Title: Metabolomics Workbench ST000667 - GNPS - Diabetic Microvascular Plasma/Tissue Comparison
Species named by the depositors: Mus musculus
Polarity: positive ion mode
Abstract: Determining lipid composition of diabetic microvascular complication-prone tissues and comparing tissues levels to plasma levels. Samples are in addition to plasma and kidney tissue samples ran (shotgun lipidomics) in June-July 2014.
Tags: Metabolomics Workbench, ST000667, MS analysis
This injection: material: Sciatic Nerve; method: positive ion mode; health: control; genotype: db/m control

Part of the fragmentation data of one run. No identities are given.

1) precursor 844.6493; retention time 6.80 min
BEGIN PEAKS
184.073: 12%
786.596: 100%
844.648: 15%
END PEAKS

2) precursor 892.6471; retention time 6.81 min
BEGIN PEAKS
184.073: 11%
589.544: 8%
707.588: 51%
786.588: 4%
794.659: 6%
810.586: 3%
834.593: 100%
856.599: 5%
END PEAKS

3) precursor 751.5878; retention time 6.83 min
BEGIN PEAKS
203.180: 6%
269.227: 4%
292.300: 5%
293.304: 3%
361.273: 97%
362.277: 100%
387.291: 6%
388.295: 7%
390.277: 65%
391.280: 56%
484.282: 7%
485.284: 10%
609.522: 7%
610.527: 75%
733.530: 11%
END PEAKS

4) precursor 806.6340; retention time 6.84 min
BEGIN PEAKS
184.073: 26%
578.522: 3%
621.578: 5%
651.527: 5%
748.583: 100%
END PEAKS

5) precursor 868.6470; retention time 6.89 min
BEGIN PEAKS
184.073: 12%
683.593: 25%
810.596: 100%
END PEAKS

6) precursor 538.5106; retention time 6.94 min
BEGIN PEAKS
147.069: 7%
149.046: 6%
250.249: 3%
252.270: 7%
264.269: 100%
281.050: 18%
282.052: 10%
282.277: 12%
283.049: 26%
299.065: 7%
301.050: 4%
301.061: 4%
328.964: 10%
339.290: 7%
343.017: 6%
416.049: 4%
417.038: 15%
502.495: 21%
505.105: 29%
520.509: 93%
521.131: 16%
521.164: 7%
END PEAKS

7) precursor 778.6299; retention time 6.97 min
BEGIN PEAKS
184.073: 38%
185.077: 11%
186.079: 11%
388.293: 4%
389.303: 3%
414.311: 3%
637.551: 97%
720.586: 100%
END PEAKS

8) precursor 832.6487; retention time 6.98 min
BEGIN PEAKS
184.074: 13%
774.598: 100%
832.651: 16%
END PEAKS

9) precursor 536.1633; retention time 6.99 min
BEGIN PEAKS
73.050: 5%
147.069: 9%
149.044: 10%
221.092: 8%
265.025: 12%
281.052: 100%
299.064: 22%
326.968: 24%
341.015: 14%
344.974: 4%
359.027: 5%
415.041: 32%
503.108: 48%
519.151: 49%
536.163: 89%
END PEAKS

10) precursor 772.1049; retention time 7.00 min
BEGIN PEAKS
125.000: 4%
184.074: 100%
185.076: 12%
262.252: 6%
505.349: 4%
574.549: 11%
592.563: 5%
605.536: 4%
610.576: 7%
628.535: 8%
629.534: 8%
630.542: 51%
736.606: 25%
746.599: 7%
747.606: 3%
753.604: 4%
754.613: 19%
768.588: 4%
END PEAKS

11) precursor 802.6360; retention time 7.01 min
BEGIN PEAKS
184.074: 22%
390.277: 7%
413.302: 12%
415.317: 5%
603.531: 9%
661.556: 7%
744.587: 100%
END PEAKS

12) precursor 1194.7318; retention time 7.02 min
BEGIN PEAKS
289.150: 6%
588.311: 3%
614.326: 4%
887.568: 4%
937.101: 8%
993.645: 7%
1050.186: 8%
1087.333: 9%
1120.354: 37%
1120.690: 11%
1123.721: 6%
1139.362: 6%
1173.253: 11%
1177.378: 3%
1177.704: 9%
1183.380: 100%
1183.714: 26%
1184.047: 4%
1189.054: 11%
1194.729: 4%
END PEAKS

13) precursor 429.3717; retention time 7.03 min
BEGIN PEAKS
149.094: 10%
163.105: 8%
165.090: 26%
165.104: 5%
177.092: 3%
191.106: 24%
371.050: 8%
429.370: 100%
END PEAKS

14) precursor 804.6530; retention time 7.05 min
BEGIN PEAKS
184.073: 15%
746.601: 100%
804.654: 12%
END PEAKS

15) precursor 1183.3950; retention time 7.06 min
BEGIN PEAKS
588.318: 7%
614.327: 6%
633.582: 4%
713.400: 5%
746.609: 4%
831.035: 4%
937.100: 10%
993.642: 10%
1014.564: 4%
1050.192: 11%
1050.693: 4%
1087.334: 8%
1087.679: 6%
1120.039: 5%
1120.351: 29%
1120.699: 13%
1123.709: 7%
1139.363: 5%
1173.238: 4%
1173.266: 6%
1177.719: 8%
1183.378: 100%
END PEAKS

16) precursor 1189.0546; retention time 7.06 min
BEGIN PEAKS
289.151: 5%
713.389: 4%
746.594: 4%
763.578: 4%
770.608: 4%
792.571: 5%
831.039: 4%
887.572: 6%
927.539: 4%
937.106: 14%
993.642: 8%
1050.189: 9%
1087.332: 12%
1120.353: 29%
1120.693: 9%
1123.715: 8%
1173.250: 14%
1173.756: 4%
1177.707: 14%
1183.384: 100%
1183.712: 27%
1189.052: 16%
END PEAKS

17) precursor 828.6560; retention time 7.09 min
BEGIN PEAKS
184.073: 13%
770.600: 100%
828.653: 17%
END PEAKS

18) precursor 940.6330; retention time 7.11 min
BEGIN PEAKS
184.073: 10%
746.598: 100%
940.627: 21%
END PEAKS

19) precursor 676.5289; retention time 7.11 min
BEGIN PEAKS
85.102: 2%
97.066: 1%
155.013: 1%
222.891: 2%
227.171: 3%
229.226: 3%
285.243: 48%
294.310: 2%
307.306: 2%
313.275: 25%
364.265: 14%
392.292: 30%
535.505: 22%
616.185: 4%
658.499: 5%
676.520: 100%
END PEAKS

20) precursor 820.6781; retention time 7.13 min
BEGIN PEAKS
184.074: 15%
762.595: 100%
END PEAKS

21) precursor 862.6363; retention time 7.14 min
BEGIN PEAKS
184.074: 15%
407.313: 1%
524.381: 1%
589.550: 1%
589.583: 1%
677.601: 20%
740.482: 1%
741.497: 2%
742.488: 10%
763.626: 1%
802.521: 2%
859.857: 1%
862.628: 100%
END PEAKS

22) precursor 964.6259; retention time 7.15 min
BEGIN PEAKS
184.074: 13%
770.603: 100%
964.624: 20%
END PEAKS

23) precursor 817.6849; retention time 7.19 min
BEGIN PEAKS
184.073: 24%
632.563: 11%
638.604: 11%
759.632: 100%
800.650: 13%
END PEAKS

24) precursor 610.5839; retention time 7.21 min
BEGIN PEAKS
59.063: 17%
95.084: 4%
252.267: 12%
264.269: 52%
282.276: 4%
311.254: 12%
312.255: 24%
313.261: 11%
337.263: 10%
337.277: 5%
338.281: 27%
339.275: 13%
339.286: 4%
355.067: 4%
552.561: 5%
562.556: 5%
574.489: 4%
574.545: 33%
575.491: 65%
592.564: 75%
593.505: 15%
610.577: 100%
END PEAKS

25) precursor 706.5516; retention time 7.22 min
BEGIN PEAKS
312.270: 2%
314.275: 2%
315.283: 3%
339.289: 4%
340.292: 7%
341.293: 7%
342.296: 5%
343.302: 3%
563.530: 10%
564.539: 11%
565.544: 70%
706.555: 100%
END PEAKS

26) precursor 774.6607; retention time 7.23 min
BEGIN PEAKS
184.073: 4%
264.268: 9%
265.271: 10%
266.275: 3%
311.256: 3%
313.273: 20%
339.289: 23%
341.304: 4%
564.559: 5%
574.551: 5%
575.555: 10%
576.560: 26%
577.516: 47%
578.577: 3%
592.560: 4%
593.564: 11%
594.569: 30%
595.528: 13%
612.582: 3%
755.617: 4%
756.621: 100%
END PEAKS

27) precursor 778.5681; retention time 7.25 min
BEGIN PEAKS
385.271: 2%
386.275: 3%
387.279: 2%
389.303: 43%
390.275: 19%
393.296: 1%
512.311: 3%
637.549: 27%
760.559: 1%
778.568: 100%
END PEAKS

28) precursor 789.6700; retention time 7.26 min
BEGIN PEAKS
125.000: 7%
184.073: 100%
185.076: 39%
525.372: 3%
574.552: 3%
592.563: 4%
754.613: 12%
772.625: 7%
787.080: 17%
END PEAKS

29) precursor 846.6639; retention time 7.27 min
BEGIN PEAKS
184.073: 13%
788.612: 100%
846.664: 15%
END PEAKS

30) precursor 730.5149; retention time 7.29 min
BEGIN PEAKS
293.303: 3%
339.289: 68%
340.293: 100%
341.296: 58%
390.276: 33%
391.280: 50%
392.283: 29%
463.300: 7%
464.304: 6%
587.538: 6%
588.541: 12%
589.545: 57%
712.550: 7%
END PEAKS

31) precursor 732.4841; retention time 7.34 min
BEGIN PEAKS
184.071: 6%
305.291: 3%
308.288: 3%
310.299: 3%
338.276: 3%
339.287: 23%
340.292: 62%
341.295: 65%
342.297: 44%
343.298: 11%
390.279: 10%
391.279: 24%
392.280: 30%
393.281: 23%
394.289: 11%
465.305: 6%
466.314: 4%
588.532: 6%
589.547: 24%
590.555: 39%
591.556: 100%
714.570: 3%
END PEAKS

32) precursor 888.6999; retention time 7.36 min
BEGIN PEAKS
184.072: 24%
262.247: 1%
600.574: 1%
766.502: 2%
768.500: 2%
828.584: 2%
830.659: 2%
870.699: 1%
871.367: 3%
885.841: 1%
885.861: 1%
888.691: 100%
END PEAKS

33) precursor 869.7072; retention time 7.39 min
BEGIN PEAKS
184.073: 15%
264.266: 5%
626.582: 8%
684.595: 12%
811.659: 100%
869.715: 12%
END PEAKS

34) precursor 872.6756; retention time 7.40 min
BEGIN PEAKS
184.073: 11%
687.616: 4%
814.627: 100%
872.679: 18%
END PEAKS

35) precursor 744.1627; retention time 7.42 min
BEGIN PEAKS
264.264: 55%
339.290: 11%
340.299: 100%
353.308: 12%
469.348: 20%
470.351: 64%
605.534: 8%
708.581: 33%
708.614: 16%
END PEAKS

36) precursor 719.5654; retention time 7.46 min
BEGIN PEAKS
280.300: 1%
294.282: 2%
325.273: 2%
326.275: 4%
327.275: 1%
328.287: 1%
339.290: 10%
340.294: 19%
341.297: 19%
342.298: 9%
378.279: 4%
379.279: 7%
380.279: 8%
381.288: 5%
394.308: 2%
395.303: 1%
464.306: 3%
576.548: 3%
577.546: 5%
578.548: 23%
604.536: 4%
719.567: 100%
END PEAKS

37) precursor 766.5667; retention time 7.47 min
BEGIN PEAKS
264.272: 3%
265.272: 7%
282.285: 2%
293.283: 1%
308.334: 1%
361.274: 13%
375.283: 4%
378.272: 8%
389.277: 1%
389.304: 24%
392.287: 2%
406.306: 10%
512.317: 2%
585.572: 3%
586.593: 1%
588.607: 1%
607.535: 2%
625.554: 10%
643.546: 1%
651.530: 1%
748.556: 4%
766.566: 100%
END PEAKS

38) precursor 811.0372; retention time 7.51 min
BEGIN PEAKS
262.253: 4%
263.256: 4%
264.268: 12%
265.271: 11%
266.274: 4%
611.593: 3%
612.596: 11%
628.598: 6%
629.602: 10%
630.607: 36%
648.617: 5%
792.658: 100%
END PEAKS

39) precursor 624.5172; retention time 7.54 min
BEGIN PEAKS
237.221: 4%
327.258: 14%
353.266: 96%
379.281: 18%
381.301: 28%
519.439: 32%
547.469: 32%
607.487: 4%
624.513: 100%
END PEAKS

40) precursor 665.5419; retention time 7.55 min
BEGIN PEAKS
59.063: 20%
349.202: 3%
550.500: 3%
605.461: 4%
647.605: 12%
647.633: 1%
665.541: 100%
END PEAKS

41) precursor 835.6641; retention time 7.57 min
BEGIN PEAKS
638.594: 1%
652.595: 12%
656.612: 3%
776.587: 22%
777.641: 3%
818.664: 2%
835.660: 100%
END PEAKS

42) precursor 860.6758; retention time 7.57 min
BEGIN PEAKS
184.073: 11%
802.627: 100%
860.672: 35%
END PEAKS

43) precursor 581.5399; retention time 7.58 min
BEGIN PEAKS
282.279: 19%
313.275: 45%
339.288: 5%
563.536: 100%
563.583: 20%
564.479: 41%
END PEAKS

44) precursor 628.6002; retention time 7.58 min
BEGIN PEAKS
59.062: 1%
250.259: 1%
252.276: 1%
262.252: 23%
264.268: 19%
280.264: 5%
282.279: 3%
311.259: 3%
339.281: 2%
598.583: 1%
610.565: 1%
610.587: 9%
628.594: 100%
END PEAKS

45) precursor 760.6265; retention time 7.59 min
BEGIN PEAKS
184.073: 17%
313.273: 49%
339.287: 19%
563.537: 100%
578.581: 9%
579.585: 10%
580.591: 28%
581.546: 72%
591.561: 5%
596.594: 8%
597.595: 18%
598.600: 46%
619.563: 18%
END PEAKS

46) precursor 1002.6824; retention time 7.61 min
BEGIN PEAKS
195.035: 26%
262.253: 2%
628.588: 9%
628.604: 6%
646.602: 3%
646.650: 1%
774.633: 4%
790.645: 36%
790.682: 3%
792.647: 1%
808.591: 4%
808.620: 2%
808.658: 17%
808.691: 2%
942.451: 1%
1002.692: 100%
END PEAKS

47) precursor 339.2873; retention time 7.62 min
BEGIN PEAKS
83.087: 6%
98.973: 4%
98.982: 5%
114.963: 14%
121.103: 1%
135.116: 2%
135.123: 5%
158.998: 16%
219.018: 5%
237.026: 10%
256.968: 3%
265.249: 2%
265.261: 4%
339.288: 100%
END PEAKS

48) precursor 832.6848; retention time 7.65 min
BEGIN PEAKS
184.074: 29%
612.602: 8%
612.621: 5%
630.611: 8%
635.599: 4%
647.595: 17%
774.632: 100%
792.557: 3%
795.664: 5%
797.662: 11%
803.122: 13%
813.681: 14%
815.673: 11%
END PEAKS

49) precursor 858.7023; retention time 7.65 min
BEGIN PEAKS
184.074: 11%
195.037: 5%
673.610: 100%
800.643: 43%
858.700: 13%
END PEAKS

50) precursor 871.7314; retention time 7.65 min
BEGIN PEAKS
184.074: 18%
813.680: 100%
871.734: 12%
END PEAKS

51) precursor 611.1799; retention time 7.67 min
BEGIN PEAKS
263.238: 7%
311.260: 6%
313.272: 56%
337.271: 52%
338.275: 3%
339.291: 7%
355.066: 4%
356.065: 9%
575.498: 100%
576.503: 7%
593.530: 3%
611.182: 18%
END PEAKS

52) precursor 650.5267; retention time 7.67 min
BEGIN PEAKS
121.103: 2%
149.129: 2%
237.229: 2%
262.261: 2%
263.246: 4%
311.243: 4%
353.265: 50%
379.281: 68%
381.293: 3%
407.310: 8%
573.474: 19%
573.503: 12%
614.585: 5%
632.591: 10%
633.512: 9%
650.528: 100%
END PEAKS

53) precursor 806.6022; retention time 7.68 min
BEGIN PEAKS
389.301: 3%
390.275: 14%
417.334: 39%
418.304: 2%
540.336: 3%
665.581: 14%
806.598: 100%
END PEAKS

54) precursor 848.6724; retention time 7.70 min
BEGIN PEAKS
184.073: 17%
661.581: 5%
661.606: 6%
662.604: 10%
663.609: 44%
669.635: 3%
707.595: 9%
789.653: 3%
790.627: 100%
END PEAKS

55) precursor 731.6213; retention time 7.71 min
BEGIN PEAKS
265.253: 4%
266.256: 3%
294.316: 7%
295.319: 6%
307.299: 9%
308.302: 11%
339.289: 100%
340.292: 95%
392.292: 76%
393.296: 73%
462.297: 10%
463.301: 13%
466.329: 3%
467.330: 4%
589.554: 9%
590.556: 73%
713.565: 12%
729.225: 4%
END PEAKS

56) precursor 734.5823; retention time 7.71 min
BEGIN PEAKS
265.260: 2%
294.313: 3%
295.321: 4%
307.300: 3%
308.301: 5%
309.307: 2%
339.288: 13%
340.293: 31%
341.294: 24%
342.297: 17%
343.303: 7%
392.291: 7%
393.293: 11%
394.295: 11%
395.297: 8%
396.302: 3%
466.329: 2%
590.558: 4%
591.551: 4%
592.558: 3%
593.567: 13%
734.580: 100%
END PEAKS

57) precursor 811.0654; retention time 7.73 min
BEGIN PEAKS
284.294: 4%
612.601: 3%
630.614: 77%
648.624: 100%
792.664: 3%
END PEAKS

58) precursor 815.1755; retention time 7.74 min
BEGIN PEAKS
125.000: 4%
184.073: 100%
185.076: 16%
796.672: 6%
END PEAKS

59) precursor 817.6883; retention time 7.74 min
BEGIN PEAKS
125.000: 3%
184.073: 100%
185.076: 23%
264.269: 9%
590.581: 5%
602.584: 26%
620.594: 32%
638.606: 4%
782.646: 89%
800.657: 42%
815.019: 7%
END PEAKS

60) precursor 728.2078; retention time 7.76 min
BEGIN PEAKS
339.289: 100%
601.509: 32%
END PEAKS
